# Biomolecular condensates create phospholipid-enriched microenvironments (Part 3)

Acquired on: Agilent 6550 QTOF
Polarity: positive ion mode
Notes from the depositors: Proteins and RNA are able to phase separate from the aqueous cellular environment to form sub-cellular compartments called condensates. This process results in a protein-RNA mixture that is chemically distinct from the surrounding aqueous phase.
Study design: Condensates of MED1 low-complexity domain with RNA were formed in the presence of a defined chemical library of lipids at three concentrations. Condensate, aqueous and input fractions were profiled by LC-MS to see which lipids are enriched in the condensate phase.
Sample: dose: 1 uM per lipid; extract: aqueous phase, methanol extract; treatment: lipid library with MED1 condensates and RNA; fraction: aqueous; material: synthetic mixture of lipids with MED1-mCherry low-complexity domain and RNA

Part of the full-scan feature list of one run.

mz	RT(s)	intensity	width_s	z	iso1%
308.117	35	5.0e5	6	1	18
346.010	35	4.5e5	3	-	-
251.237	35	2.8e5	27	1	19
237.221	35	1.5e5	24	-	-
317.056	35	1.2e5	4	-	-
674.463	35	1.1e5	3	-	-
338.342	35	1.0e5	6	-	-
149.023	35	9.3e4	43	-	-
291.266	35	9.1e4	37	-	-
225.149	35	8.7e4	44	-	-
329.096	35	8.3e4	5	-	-
277.252	35	8.1e4	14	-	-
263.236	35	7.8e4	42	-	-
129.066	35	6.9e4	17	-	-
249.221	35	6.2e4	36	-	-
265.253	35	5.8e4	6	-	-
371.316	35	5.5e4	43	-	-
391.284	35	5.5e4	43	-	-
321.130	36	4.7e5	21	1	14
638.101	36	3.1e5	6	1	27
311.186	36	1.7e5	12	1	19
420.332	36	1.6e5	43	-	-
223.206	36	1.2e5	43	-	-
249.108	36	9.7e4	9	-	-
609.146	36	6.9e4	12	-	-
229.097	36	6.0e4	12	-	-
930.192	37	3.0e5	18	1	37
201.103	37	1.7e5	15	1	17
419.088	37	1.2e5	13	1	24
311.203	38	1.3e5	10	-	-
89.070	38	6.3e4	24	-	-
901.238	39	8.0e4	17	-	-
295.184	40	6.0e4	20	-	-
214.086	40	4.9e4	18	-	-
168.102	41	5.1e4	18	-	-
316.083	42	7.3e4	17	-	-
293.175	43	3.2e6	43	-	-
292.114	44	7.7e4	18	-	-
160.060	45	2.3e5	30	-	-
371.075	45	1.4e5	16	-	-
132.066	45	7.6e4	31	-	-
293.100	46	2.1e7	35	1	16
159.077	46	8.2e4	15	-	-
235.093	47	1.7e5	18	-	-
189.087	48	2.1e5	12	-	-
187.072	48	1.0e5	14	-	-
131.082	48	6.8e4	14	-	-
247.093	48	6.2e4	27	-	-
260.166	51	9.4e4	42	-	-
209.156	51	4.8e4	43	-	-
294.178	52	4.5e5	43	-	-
773.587	52	2.0e5	19	1	61
307.300	52	4.9e4	35	-	-
353.233	54	5.6e4	43	-	-
294.206	56	5.0e5	42	-	-
295.205	56	9.6e4	12	-	-
266.212	57	1.0e5	41	-	-
335.011	58	8.6e4	13	-	-
674.463	61	1.3e5	18	1	43
415.212	61	1.1e5	41	-	-
792.629	62	1.1e5	19	1	60
475.298	62	7.1e4	16	1	32
492.324	62	5.9e4	16	-	-
297.242	64	4.8e4	42	-	-
60.044	66	8.4e4	50	-	-
269.211	66	5.2e4	43	-	-
255.195	66	5.2e4	42	-	-
432.238	66	4.5e4	40	-	-
310.202	67	9.6e5	41	1	24
311.198	67	2.4e5	30	-	-
220.170	67	1.2e5	42	1	22
238.144	67	8.8e4	41	-	-
277.181	67	8.4e4	42	1	26
354.229	67	7.6e4	26	-	-
165.054	67	6.3e4	26	-	-
269.247	67	5.7e4	43	-	-
154.086	67	4.6e4	40	-	-
311.186	68	2.3e5	8	1	20
325.201	68	2.0e5	43	1	25
292.191	68	1.1e5	27	-	-
241.216	68	5.7e4	43	-	-
237.113	69	7.8e5	42	1	15
221.117	69	1.6e5	43	-	-
209.117	69	9.9e4	42	1	20
321.315	69	7.9e4	42	1	26
351.227	69	7.5e4	17	1	25
250.988	69	7.2e4	9	-	-
295.184	69	6.5e4	11	-	-
335.331	69	5.5e4	43	-	-
219.138	69	5.4e4	20	-	-
59.059	69	4.9e4	18	-	-
227.200	69	4.8e4	43	-	-
255.232	69	4.6e4	43	-	-
565.275	70	2.9e5	12	1	37
582.301	70	1.3e5	13	1	36
241.181	70	5.2e4	42	-	-
504.325	71	5.4e6	8	1	30
487.298	71	1.0e6	8	1	30
545.351	71	4.2e5	6	1	36
973.588	71	2.0e5	4	1	61
532.355	71	8.4e4	8	1	43
315.081	74	6.1e5	19	-	-
930.191	74	8.0e4	4	-	-
371.075	74	5.5e4	4	-	-
927.426	76	1.6e5	5	1	58
869.375	77	3.4e6	7	1	56
853.378	77	5.1e4	6	1	54
901.346	77	5.0e4	7	-	-
1177.459	78	2.0e5	10	1	67
801.553	78	7.5e4	8	1	55
663.455	79	1.9e6	7	1	44
885.370	79	1.5e6	8	1	55
902.396	79	4.1e5	8	1	61
680.481	79	1.1e5	7	1	44
1344.575	79	5.7e4	5	2	183
721.507	79	4.7e4	9	1	54
654.334	81	3.6e5	6	1	37
637.306	81	1.4e5	6	1	36
896.464	81	7.9e4	6	1	49
473.318	82	5.5e4	5	1	41
842.454	82	5.3e4	5	1	50
484.255	83	1.2e6	4	-	-
556.276	83	2.0e5	4	1	32
818.360	83	1.7e5	5	1	43
395.207	83	7.1e4	5	-	-
486.261	83	7.1e4	3	-	-
485.289	84	6.1e5	5	1	30
502.317	84	5.9e5	5	1	29
452.322	84	4.0e5	6	1	23
392.255	84	3.7e5	5	-	-
564.338	84	1.2e5	5	1	31
543.343	84	7.2e4	5	-	-
636.359	84	5.0e4	5	-	-
448.254	85	1.2e5	7	-	-
366.374	85	1.1e5	9	1	26
413.218	85	6.9e4	8	-	-
393.289	87	1.9e7	10	1	27
376.261	87	8.6e6	9	1	21
751.514	87	1.7e6	6	1	45
226.181	87	1.1e6	9	1	15
768.540	87	4.4e5	7	1	45
244.192	87	3.8e5	9	1	15
398.242	87	1.7e5	10	1	31
208.170	87	1.7e5	12	-	-
773.494	87	1.0e5	5	1	46
191.143	87	6.7e4	10	-	-
421.319	87	5.3e4	9	-	-
254.212	87	5.2e4	17	-	-
338.343	88	7.6e6	12	1	21
675.678	88	7.2e5	12	1	53
209.155	88	1.4e5	11	-	-
198.186	88	1.0e5	10	-	-
173.133	88	5.7e4	10	-	-
310.312	89	2.1e5	10	1	21
354.337	89	1.3e5	10	1	23
352.322	90	3.3e5	12	1	24
334.311	90	7.1e4	14	-	-
387.183	91	2.3e6	7	1	23
404.209	91	9.7e5	8	1	25
336.327	91	5.3e5	10	1	24
267.124	91	9.3e4	8	-	-
105.070	91	8.8e4	8	-	-
432.240	91	4.7e4	13	-	-
445.235	92	1.8e5	12	1	32
285.096	92	8.0e4	8	-	-
350.324	92	6.3e4	8	-	-
121.065	92	5.6e4	8	-	-
294.207	93	2.8e5	5	-	-
448.364	93	1.2e5	4	1	29
266.212	93	9.3e4	5	-	-
510.328	93	9.2e4	6	1	26
370.332	93	5.5e4	9	-	-
368.317	93	5.2e4	13	1	27
308.295	93	4.8e4	9	-	-
394.354	94	4.5e5	5	1	21
377.327	94	1.6e5	5	1	21
350.307	94	6.3e4	7	-	-
416.265	94	6.0e4	7	1	26
492.390	95	1.3e5	4	1	29
458.349	95	7.7e4	5	1	27
256.228	95	7.0e4	9	-	-
380.339	95	5.4e4	6	1	30
290.161	95	5.1e4	8	-	-
466.411	96	8.0e4	6	1	28
330.033	96	5.6e4	6	-	-
228.197	97	1.3e6	7	1	14
438.381	97	1.1e6	5	1	24
420.333	97	1.2e5	6	-	-
536.417	97	1.1e5	4	1	32
552.484	97	8.8e4	5	-	-
211.171	97	7.5e4	8	-	-
193.160	97	6.8e4	7	1	15
452.396	97	5.5e4	5	1	30
279.094	98	2.7e5	5	1	20
424.364	98	1.7e5	5	1	26
294.180	98	1.4e5	11	-	-
471.380	98	9.0e4	5	-	-
214.182	98	6.9e4	7	-	-
502.375	99	1.3e5	5	1	30
510.438	99	1.2e5	4	1	30
200.166	99	9.2e4	5	-	-
311.205	99	8.8e4	6	1	15
524.453	99	4.8e4	4	-	-
464.359	99	4.7e4	4	-	-
482.407	100	1.3e6	4	1	26
181.027	100	6.9e5	4	-	-
514.056	100	3.3e5	4	1	20
198.054	100	2.3e5	4	-	-
518.362	100	1.9e5	4	1	31
596.511	100	1.5e5	4	-	-
396.333	100	9.0e4	4	-	-
239.080	100	8.2e4	6	-	-
496.422	100	7.1e4	4	-	-
360.044	100	6.1e4	4	-	-
444.380	100	4.6e4	22	1	27
362.060	101	1.3e6	5	1	14
208.048	101	8.7e5	5	-	-
569.098	101	8.1e5	4	1	24
179.021	101	3.2e5	5	-	-
468.391	101	2.2e5	3	-	-
434.314	101	2.0e5	15	1	27
546.401	101	1.4e5	4	-	-
59.059	101	8.7e4	49	-	-
540.446	101	6.8e4	5	-	-
437.375	101	5.5e4	4	-	-
526.433	102	1.1e6	4	1	29
570.458	102	9.9e5	4	1	34
343.261	102	5.5e5	6	1	21
728.588	102	1.9e5	3	-	-
154.086	102	1.3e5	33	-	-
220.171	102	7.7e4	16	-	-
584.472	102	4.9e4	3	-	-
614.483	103	5.1e5	4	1	35
700.556	103	6.5e4	4	-	-
772.615	105	1.4e5	6	1	50
600.467	105	4.7e4	5	-	-
315.080	106	6.4e6	43	1	10
331.053	106	1.0e5	26	1	12
658.510	107	3.7e5	6	1	37
744.583	107	7.4e4	5	-	-
540.437	107	5.6e4	6	-	-
384.295	107	5.0e4	5	-	-
442.339	107	4.7e4	8	-	-
380.013	108	5.4e4	12	-	-
816.641	109	1.5e5	5	1	48
702.536	111	1.7e5	8	1	38
235.090	111	7.6e4	16	-	-
296.131	112	1.4e5	8	1	20
296.128	113	1.5e5	5	1	19
860.667	114	5.7e4	13	1	52
307.113	116	7.2e4	25	1	16
221.116	117	1.4e5	20	1	15
250.985	117	1.2e5	11	-	-
255.159	117	4.6e4	24	-	-
237.112	118	5.2e5	22	1	15
221.117	118	1.4e5	10	1	15
325.200	118	1.2e5	30	1	29
209.117	118	6.9e4	27	-	-
149.022	118	4.9e4	22	-	-
291.180	118	4.8e4	20	-	-
237.110	119	5.1e5	13	1	15
294.205	119	2.7e5	67	-	-
308.206	119	9.6e4	20	1	29
209.115	119	7.2e4	13	1	23
773.588	119	7.2e4	89	1	60
277.180	119	7.0e4	22	-	-
292.190	119	6.6e4	68	-	-
238.143	119	5.8e4	63	-	-
251.235	119	5.7e4	14	1	22
321.314	119	5.6e4	20	1	30
310.202	120	5.3e5	68	-	-
415.212	120	6.8e4	76	1	27
244.189	121	2.0e5	16	1	18
266.209	121	6.9e4	11	-	-
746.562	121	6.3e4	19	1	44
351.226	122	7.1e4	45	-	-
227.180	122	5.1e4	20	-	-
311.192	123	1.7e5	61	-	-
674.463	123	6.8e4	52	1	46
381.986	124	6.1e4	65	-	-
276.195	125	4.5e4	54	-	-
146.081	128	1.7e5	14	1	10
792.629	129	1.2e5	48	1	59
168.101	134	5.7e4	6	-	-
276.268	142	9.6e4	10	1	22
304.299	142	5.3e4	13	1	23
208.169	143	2.0e5	13	-	-
466.176	143	1.8e5	7	1	20
590.207	143	1.6e5	6	1	32
573.180	143	1.2e5	7	1	30
290.284	143	5.4e4	12	-	-
516.209	144	2.5e5	14	1	26
248.237	144	1.4e5	8	1	21
224.114	144	1.3e5	10	-	-
449.149	144	9.7e4	7	1	22
262.253	144	7.6e4	9	1	23
378.239	144	7.3e4	6	1	29
521.164	144	6.2e4	14	1	28
168.011	145	6.4e4	12	-	-
540.427	145	6.2e4	7	1	34
196.169	145	5.0e4	14	1	16
502.193	145	4.9e4	14	1	29
317.057	145	4.6e4	16	-	-
220.206	146	1.1e5	7	1	20
234.221	146	8.3e4	8	1	20
332.331	146	4.6e4	11	-	-
312.326	147	6.8e4	5	1	23
340.357	147	6.7e4	6	1	25
206.190	147	6.5e4	7	-	-
368.389	147	5.1e4	5	-	-
206.102	148	6.4e4	17	-	-
284.295	148	6.4e4	6	-	-
192.175	148	5.2e4	6	-	-
250.144	148	5.1e4	6	-	-
350.060	150	2.7e6	5	1	12
196.046	150	1.6e5	5	-	-
262.180	150	1.5e5	6	1	19
219.174	150	1.2e5	5	-	-
149.010	150	9.2e4	5	-	-
266.212	151	1.6e5	5	-	-
279.207	152	5.7e5	5	1	18
277.192	153	2.4e6	5	1	17
353.224	153	1.9e5	4	-	-
348.043	153	1.8e5	6	1	16
354.228	153	8.8e4	7	-	-
295.204	153	6.8e4	12	-	-
282.207	153	5.0e4	4	-	-
170.118	154	1.1e5	9	-	-
500.040	154	5.9e4	4	-	-
292.115	154	5.1e4	29	-	-
250.988	155	1.8e5	5	-	-
293.100	158	1.9e7	28	1	14
160.061	158	1.8e5	26	-	-
132.066	158	6.5e4	28	-	-
187.072	159	1.1e5	21	-	-
371.076	159	1.0e5	24	-	-
930.191	160	7.0e4	167	1	40
321.130	161	1.0e5	23	-	-
307.114	162	1.2e5	25	-	-
293.174	163	2.3e6	25	1	15
251.238	163	8.0e4	22	-	-
192.087	166	1.4e5	15	-	-
176.092	166	1.2e5	14	-	-
158.082	166	7.9e4	15	-	-
131.082	166	6.0e4	22	-	-
174.077	169	1.5e5	14	-	-
195.124	170	4.3e5	12	1	11
259.131	173	5.3e4	9	-	-
235.093	174	1.6e5	19	-	-
260.166	174	4.6e4	67	-	-
293.182	178	1.9e6	19	1	15
294.215	180	1.9e5	24	-	-
221.127	180	6.9e4	16	-	-
139.060	183	9.4e4	14	-	-
251.247	183	6.1e4	17	-	-
790.590	183	5.2e4	31	1	38
259.139	184	6.8e4	18	-	-
331.264	184	4.5e4	58	-	-
121.051	185	5.2e4	18	-	-
160.070	192	1.5e5	18	-	-
187.081	192	1.2e5	18	-	-
131.090	193	6.1e4	18	-	-
235.102	194	1.7e5	16	-	-
159.086	194	7.8e4	18	-	-
132.074	194	5.3e4	18	-	-
247.102	194	5.1e4	16	-	-
277.200	195	1.2e5	19	-	-
256.178	199	1.3e5	13	1	21
293.172	200	1.6e6	363	-	-
239.152	200	4.5e5	13	1	12
245.116	200	5.8e4	11	-	-
294.180	202	2.2e5	8	-	-
260.166	206	4.7e4	182	-	-
250.130	207	5.8e4	17	-	-
112.062	210	5.6e4	16	-	-
294.209	220	1.5e5	7	-	-
131.082	223	7.5e4	160	-	-
294.209	225	1.4e5	6	-	-
227.176	230	1.2e5	23	1	16
220.170	231	4.9e4	106	-	-
60.045	231	4.8e4	134	-	-
300.203	232	6.5e5	19	1	14
283.176	232	4.1e5	19	1	15
189.087	234	3.1e5	273	-	-
187.072	234	1.4e5	320	-	-
159.077	234	1.0e5	193	-	-
143.082	234	6.7e4	272	-	-
160.061	237	1.6e5	275	-	-
247.093	242	5.9e4	272	-	-
293.101	249	1.8e7	337	-	-
295.104	249	3.8e5	295	1	11
294.209	250	1.5e5	13	-	-
294.103	253	2.3e6	294	-	-
208.118	263	8.6e4	15	-	-
266.212	268	4.7e4	182	-	-
327.202	274	1.5e5	21	1	19
344.229	275	7.6e5	21	1	17
196.064	282	1.0e5	17	-	-
294.209	292	1.5e5	7	-	-
265.140	293	6.5e4	18	-	-
